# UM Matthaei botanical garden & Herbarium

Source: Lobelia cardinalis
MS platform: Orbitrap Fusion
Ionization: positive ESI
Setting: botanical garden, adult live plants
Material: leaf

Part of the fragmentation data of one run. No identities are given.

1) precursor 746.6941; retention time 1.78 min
122.925 (66), 190.912 (28), 206.886 (57), 258.900 (16), 274.873 (100), 290.847 (42), 342.860 (4), 358.833 (6), 426.822 (6)

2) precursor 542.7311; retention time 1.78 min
122.925 (67), 206.886 (100), 290.847 (25)

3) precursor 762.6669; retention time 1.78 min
122.925 (68), 190.912 (25), 206.886 (100), 258.899 (5), 274.873 (98), 290.847 (88), 358.834 (10), 426.823 (7), 442.795 (5)

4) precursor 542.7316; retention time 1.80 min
122.925 (67), 131.013 (6), 206.886 (100), 290.846 (24), 316.944 (5), 541.144 (6)

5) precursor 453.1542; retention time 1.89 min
104.107 (5), 136.062 (5), 184.064 (100), 185.067 (4), 186.059 (28), 268.104 (7), 270.097 (16), 453.159 (8)

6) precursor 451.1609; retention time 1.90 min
104.107 (6), 136.062 (18), 184.064 (100), 256.118 (5), 268.104 (18)

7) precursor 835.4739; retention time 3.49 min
383.248 (15), 447.186 (100), 449.202 (66)

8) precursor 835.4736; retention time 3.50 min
383.250 (15), 447.186 (100), 449.202 (77), 835.484 (4)

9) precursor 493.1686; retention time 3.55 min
84.081 (3), 128.828 (1), 194.142 (1), 205.047 (19), 266.077 (10), 493.168 (100)

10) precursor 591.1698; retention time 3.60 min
52.982 (4), 249.053 (10), 267.064 (10), 321.059 (15), 373.918 (6), 429.112 (65), 591.178 (100)

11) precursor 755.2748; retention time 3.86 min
58.932 (5), 62.093 (5), 90.858 (5), 110.006 (6), 135.998 (6), 201.036 (5), 239.809 (6), 245.725 (6), 271.011 (8), 382.132 (8), 755.273 (100)

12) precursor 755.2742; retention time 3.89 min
121.130 (6), 175.149 (15), 178.023 (6), 331.802 (7), 396.141 (10), 397.149 (7), 411.144 (8), 738.271 (6), 755.274 (100)

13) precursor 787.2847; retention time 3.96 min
117.980 (5), 137.043 (5), 144.019 (5), 187.028 (5), 205.047 (12), 297.885 (5), 301.070 (100), 421.829 (5), 463.125 (11), 590.196 (7), 625.230 (7), 747.704 (6), 787.279 (53)

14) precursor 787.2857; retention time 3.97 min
175.037 (6), 205.047 (16), 216.748 (5), 301.071 (53), 337.089 (12), 463.125 (11), 590.200 (13), 625.225 (13), 708.013 (6), 787.279 (100)

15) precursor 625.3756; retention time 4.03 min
84.081 (100), 230.118 (83), 313.191 (47)

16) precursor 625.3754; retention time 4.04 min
57.985 (5), 84.081 (100), 90.980 (6), 106.024 (6), 230.118 (76), 301.072 (28), 313.191 (56), 383.102 (16), 579.178 (13)

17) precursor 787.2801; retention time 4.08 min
78.108 (6), 155.113 (6), 205.048 (20), 319.898 (7), 395.821 (7), 538.539 (7), 564.188 (7), 576.825 (9), 590.199 (9), 625.228 (17), 670.342 (8), 746.422 (14), 787.278 (100)

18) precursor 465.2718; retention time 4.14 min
86.097 (74), 136.076 (61), 189.124 (64), 199.181 (7), 227.176 (6), 249.160 (100), 272.072 (6), 277.155 (79), 303.051 (5), 390.239 (4)

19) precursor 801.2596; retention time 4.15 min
132.970 (5), 153.189 (5), 205.048 (21), 215.953 (5), 346.107 (5), 494.890 (6), 639.205 (100), 776.101 (6), 801.263 (13)

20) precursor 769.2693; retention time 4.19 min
324.098 (10), 355.115 (100), 437.140 (11), 769.274 (14)

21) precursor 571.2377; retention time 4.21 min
97.932 (3), 167.070 (3), 203.053 (45), 225.075 (4), 379.085 (21), 395.205 (74), 409.142 (4), 571.237 (100)

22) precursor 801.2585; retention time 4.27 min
205.048 (22), 442.127 (5), 639.205 (100), 747.299 (4), 801.254 (11)

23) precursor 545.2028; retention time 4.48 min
85.029 (5), 137.060 (13), 161.060 (17), 199.076 (7), 291.101 (41), 293.165 (22), 323.128 (21), 365.223 (100)

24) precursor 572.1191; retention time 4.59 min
185.961 (21), 203.972 (14), 209.962 (24), 215.972 (25), 227.971 (21), 233.982 (49), 266.024 (30), 275.993 (54), 308.034 (67), 311.993 (70), 322.050 (19), 360.014 (18), 378.024 (37), 410.066 (100)

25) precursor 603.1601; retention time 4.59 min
158.997 (38), 177.007 (18), 185.012 (23), 203.022 (10), 219.018 (43), 225.007 (6), 237.028 (8), 243.018 (10), 245.033 (21), 345.050 (24), 363.060 (65), 381.070 (33), 441.210 (6), 557.155 (100)

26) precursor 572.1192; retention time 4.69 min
185.961 (12), 209.961 (16), 215.972 (15), 227.972 (14), 233.983 (27), 266.023 (17), 275.993 (27), 308.034 (44), 311.993 (56), 322.050 (9), 330.003 (14), 360.014 (13), 378.025 (11), 410.066 (100)

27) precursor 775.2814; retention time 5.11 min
167.070 (12), 181.050 (8), 233.080 (4), 385.129 (14), 393.188 (100), 417.156 (7), 775.278 (4)

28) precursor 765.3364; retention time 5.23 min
216.139 (4), 333.666 (9), 406.214 (4), 438.202 (10), 450.203 (100), 575.285 (7), 585.271 (12), 603.282 (58), 765.338 (5)

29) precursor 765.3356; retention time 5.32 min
138.092 (5), 216.138 (7), 333.693 (15), 378.745 (4), 438.199 (9), 450.202 (100), 473.255 (5), 557.273 (7), 575.289 (7), 585.269 (14), 603.282 (68), 670.343 (5), 746.409 (5)

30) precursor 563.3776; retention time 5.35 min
74.951 (4), 141.134 (5), 151.934 (5), 177.088 (89), 189.169 (4), 193.120 (7), 207.099 (100), 223.130 (44), 253.141 (67), 283.152 (23), 325.835 (5), 329.194 (15), 336.278 (5), 498.936 (4)

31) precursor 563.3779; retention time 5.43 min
172.983 (5), 177.089 (94), 193.120 (12), 207.099 (100), 223.130 (49), 253.141 (74), 271.041 (7), 283.152 (26), 301.160 (6), 329.195 (20), 333.684 (5), 333.724 (15), 369.222 (5), 475.213 (6)

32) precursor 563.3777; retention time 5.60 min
177.088 (100), 193.121 (5), 207.099 (92), 223.130 (45), 253.141 (62), 283.152 (23), 329.196 (15), 333.766 (13), 369.225 (8), 421.027 (4)

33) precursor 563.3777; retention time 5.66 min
131.107 (6), 177.088 (100), 193.120 (9), 207.099 (98), 223.130 (47), 251.124 (5), 253.141 (66), 283.151 (22), 329.193 (14), 333.797 (12), 369.226 (6), 421.004 (5)

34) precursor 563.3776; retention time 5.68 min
177.088 (77), 193.120 (8), 207.099 (100), 223.130 (39), 253.141 (60), 283.152 (21), 299.182 (5), 329.193 (12), 369.226 (6)

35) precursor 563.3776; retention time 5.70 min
177.088 (100), 193.120 (12), 207.099 (97), 221.114 (4), 223.130 (60), 253.141 (73), 253.167 (5), 254.764 (4), 271.108 (6), 283.152 (28), 329.194 (11), 333.786 (11), 369.224 (7)

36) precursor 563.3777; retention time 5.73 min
177.088 (97), 193.120 (13), 207.099 (100), 223.130 (41), 253.141 (60), 283.151 (18), 329.193 (12), 333.774 (9), 369.225 (6)

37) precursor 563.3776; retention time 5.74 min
177.088 (100), 193.120 (9), 207.099 (98), 223.130 (57), 253.141 (70), 283.150 (23), 299.183 (6), 329.193 (15), 333.787 (14), 369.225 (7)

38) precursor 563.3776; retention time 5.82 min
177.088 (100), 193.120 (11), 207.099 (100), 223.130 (64), 223.151 (5), 253.141 (71), 283.152 (30), 283.183 (5), 299.183 (4), 329.195 (16), 333.762 (8), 333.802 (6), 369.226 (5), 421.014 (6)

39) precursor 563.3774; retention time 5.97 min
177.088 (100), 193.120 (12), 207.099 (100), 223.110 (7), 223.130 (46), 253.141 (64), 283.152 (29), 299.184 (7), 329.191 (11), 333.787 (6), 333.822 (11), 333.860 (5), 369.227 (6), 468.002 (5)

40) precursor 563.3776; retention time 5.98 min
131.107 (9), 177.089 (91), 193.119 (9), 207.099 (100), 223.130 (59), 253.141 (78), 283.150 (23), 318.276 (5), 329.194 (14), 356.919 (5)

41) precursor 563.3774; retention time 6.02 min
131.107 (5), 177.088 (83), 193.120 (11), 207.099 (100), 223.131 (48), 253.141 (54), 283.151 (21), 329.192 (10), 333.796 (14), 369.224 (9), 550.910 (5)

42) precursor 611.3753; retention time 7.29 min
162.024 (3), 321.155 (3), 335.258 (5), 342.727 (3), 347.180 (22), 355.067 (4), 433.253 (21), 465.283 (5), 477.955 (4), 493.276 (28), 497.365 (3), 571.568 (3), 579.348 (6), 611.374 (100)

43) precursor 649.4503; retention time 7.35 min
177.089 (87), 193.120 (38), 207.099 (39), 223.130 (100), 253.141 (63), 269.174 (11), 270.133 (4), 283.152 (5), 299.183 (11), 333.791 (8), 333.827 (5), 369.226 (7), 618.501 (5)

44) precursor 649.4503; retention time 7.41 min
131.107 (5), 177.089 (86), 193.120 (33), 207.099 (51), 223.130 (100), 253.141 (65), 269.172 (10), 299.183 (9), 369.225 (5)

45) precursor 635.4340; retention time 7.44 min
131.107 (5), 163.073 (23), 177.089 (100), 179.104 (33), 193.120 (31), 207.099 (43), 209.115 (10), 223.130 (95), 239.125 (24), 253.141 (36), 255.156 (7), 269.172 (6), 297.169 (5), 325.198 (5)

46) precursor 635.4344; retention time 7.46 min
131.107 (5), 163.073 (20), 177.089 (100), 179.104 (32), 193.120 (36), 207.099 (47), 209.114 (9), 223.130 (90), 239.126 (22), 253.141 (39), 255.157 (6), 269.172 (5), 285.169 (7), 369.224 (4)

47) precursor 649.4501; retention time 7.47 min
131.107 (5), 177.088 (91), 193.120 (34), 207.099 (52), 223.130 (100), 253.141 (63), 269.172 (9), 283.152 (5), 299.183 (9), 369.225 (5)

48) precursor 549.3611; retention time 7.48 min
131.107 (6), 163.073 (36), 177.088 (99), 179.104 (11), 193.120 (9), 207.099 (100), 209.114 (10), 223.130 (48), 239.125 (24), 253.141 (87), 269.136 (15), 283.152 (14), 315.178 (15), 369.225 (6)

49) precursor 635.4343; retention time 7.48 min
131.107 (7), 163.073 (24), 177.088 (100), 179.104 (32), 193.120 (31), 207.099 (40), 209.115 (9), 223.130 (86), 239.125 (20), 253.141 (43), 255.157 (7), 285.168 (6), 339.213 (4), 369.224 (5)

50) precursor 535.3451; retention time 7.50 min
163.073 (60), 177.088 (100), 179.104 (29), 207.099 (64), 209.115 (15), 223.130 (31), 225.109 (18), 239.125 (60), 251.126 (6), 253.141 (29), 262.253 (11), 263.256 (17), 269.136 (16), 355.209 (6)

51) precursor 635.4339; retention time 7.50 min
131.107 (5), 163.073 (23), 177.089 (100), 179.104 (29), 193.120 (31), 207.099 (41), 209.115 (9), 223.130 (85), 239.125 (17), 253.141 (38), 255.157 (5), 285.167 (5), 369.224 (4)

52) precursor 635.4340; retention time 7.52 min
131.107 (6), 163.073 (23), 177.089 (100), 179.104 (29), 193.120 (33), 207.099 (42), 209.115 (9), 223.130 (85), 239.125 (16), 253.141 (38), 255.156 (5), 325.199 (4), 369.225 (4)

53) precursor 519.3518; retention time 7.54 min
59.050 (7), 177.088 (75), 179.104 (33), 184.073 (19), 185.077 (6), 193.120 (67), 209.115 (80), 223.130 (97), 225.146 (10), 239.125 (100), 253.140 (13), 255.157 (43), 269.171 (11), 285.167 (39)

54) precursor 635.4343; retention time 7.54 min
131.107 (6), 163.073 (23), 177.088 (100), 179.104 (28), 193.120 (33), 207.099 (45), 209.115 (12), 223.130 (81), 239.125 (13), 251.125 (5), 253.141 (35), 255.157 (5), 285.167 (4), 325.198 (5)

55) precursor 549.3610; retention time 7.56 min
131.107 (5), 163.073 (34), 177.089 (100), 179.104 (13), 193.120 (11), 207.099 (92), 209.115 (11), 223.130 (45), 239.125 (25), 253.141 (68), 269.136 (19), 283.151 (9), 315.178 (9), 369.225 (6)

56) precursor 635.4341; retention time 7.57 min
131.107 (6), 163.073 (25), 177.089 (100), 179.104 (27), 193.120 (35), 207.099 (46), 209.115 (9), 223.130 (81), 239.126 (14), 251.125 (4), 253.141 (32), 293.172 (4), 325.199 (5)

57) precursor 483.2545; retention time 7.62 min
337.160 (100), 423.233 (18), 483.254 (56)

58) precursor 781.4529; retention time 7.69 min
184.073 (100), 185.077 (12), 187.039 (10), 295.098 (4), 311.092 (58), 323.091 (32), 553.367 (6), 561.396 (8), 571.378 (6), 589.390 (61), 763.443 (17)

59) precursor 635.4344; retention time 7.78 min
131.107 (7), 163.073 (26), 177.089 (100), 179.104 (34), 193.120 (32), 207.099 (40), 209.114 (11), 223.130 (85), 239.125 (22), 251.125 (4), 253.141 (44), 255.158 (7), 325.200 (5), 369.224 (4)

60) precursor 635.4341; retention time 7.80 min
131.107 (5), 163.073 (17), 177.088 (100), 179.104 (31), 193.120 (30), 207.099 (35), 209.115 (7), 223.130 (78), 239.125 (34), 253.141 (21), 255.156 (5), 285.167 (5)
